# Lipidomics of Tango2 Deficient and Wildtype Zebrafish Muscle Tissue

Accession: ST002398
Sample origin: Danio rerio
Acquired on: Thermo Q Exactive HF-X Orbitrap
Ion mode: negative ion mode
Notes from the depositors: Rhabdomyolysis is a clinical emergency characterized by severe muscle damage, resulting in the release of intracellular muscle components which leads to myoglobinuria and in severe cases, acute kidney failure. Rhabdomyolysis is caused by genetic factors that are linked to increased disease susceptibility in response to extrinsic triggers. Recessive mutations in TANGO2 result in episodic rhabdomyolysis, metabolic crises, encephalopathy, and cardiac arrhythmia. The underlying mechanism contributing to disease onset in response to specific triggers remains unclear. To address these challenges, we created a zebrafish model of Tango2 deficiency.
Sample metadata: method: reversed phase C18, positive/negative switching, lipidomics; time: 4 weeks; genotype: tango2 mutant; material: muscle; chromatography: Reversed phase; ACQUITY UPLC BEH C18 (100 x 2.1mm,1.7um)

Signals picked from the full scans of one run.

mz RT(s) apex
242.9867 760 3.1e5
607.6054 760 3.1e5
365.0035 760 2.8e5
731.7307 761 3.0e6
848.6985 761 1.1e6
839.0901 761 3.8e5
851.5665 761 3.7e5
521.5312 761 3.6e5
851.1071 761 3.0e5
761.7409 763 2.4e6
771.4821 763 1.8e6
709.6129 763 1.6e6
806.5935 763 6.1e5
297.2435 763 2.6e5
768.5571 763 2.5e5
784.5181 763 2.5e5
228.9896 763 2.4e5
927.6825 764 2.3e6
390.3751 764 1.5e6
1674.3910 764 1.5e6
875.5966 764 1.5e6
682.6373 764 1.3e6
1687.3821 764 1.0e6
973.6718 764 1.0e6
708.6537 764 7.1e5
915.5728 764 6.5e5
887.8479 764 6.0e5
664.6281 764 5.7e5
879.5951 764 5.6e5
709.6519 764 5.6e5
904.8469 764 4.7e5
925.6014 764 4.7e5
744.5946 764 4.4e5
903.8391 764 3.9e5
857.8370 764 3.6e5
917.6519 764 3.5e5
633.6222 764 3.4e5
891.8402 764 3.3e5
332.9968 764 3.2e5
390.8710 764 2.1e5
817.8036 765 1.6e6
549.5631 765 1.1e6
718.6400 765 8.9e5
672.6318 765 8.0e5
863.5579 765 6.8e5
770.6104 765 6.4e5
759.7627 765 6.4e5
1046.6295 765 5.9e5
461.0036 765 4.1e5
986.6638 765 2.9e5
364.3594 767 8.0e5
984.7487 767 6.2e5
992.7349 767 5.7e5
536.5507 767 4.9e5
765.5241 767 3.9e5
716.5274 767 3.4e5
264.9905 767 2.3e5
882.7063 768 2.0e6
745.4662 768 1.8e6
779.6433 768 1.4e6
747.4644 768 1.3e6
1461.8878 768 6.5e5
748.5009 768 2.2e5
928.7037 769 2.4e6
868.6807 769 1.2e6
839.7032 769 9.6e5
899.7279 769 8.7e5
1189.7691 769 5.8e5
650.6109 769 5.4e5
978.7558 769 3.8e5
866.7133 769 3.7e5
218.9798 769 3.0e5
728.5635 769 2.8e5
218.8591 771 8.9e5
1018.7518 771 3.9e5
970.6710 771 3.6e5
799.7935 771 3.1e5
283.2645 771 2.7e5
815.7897 772 1.1e6
972.7209 772 7.3e5
951.6129 772 6.5e5
895.1354 772 3.6e5
440.9967 772 2.7e5
918.6776 772 2.5e5
886.7046 773 1.7e6
842.6666 773 1.5e6
660.6322 773 1.5e6
878.6700 773 8.5e5
897.7088 773 6.8e5
816.6507 773 6.8e5
492.1096 773 3.3e5
803.5677 773 2.6e5
361.0095 773 2.5e5
378.9999 773 2.2e5
694.6377 775 2.5e6
648.6327 775 2.0e6
908.6984 775 1.7e6
833.7992 775 1.1e6
918.7273 775 9.8e5
837.6898 775 7.0e5
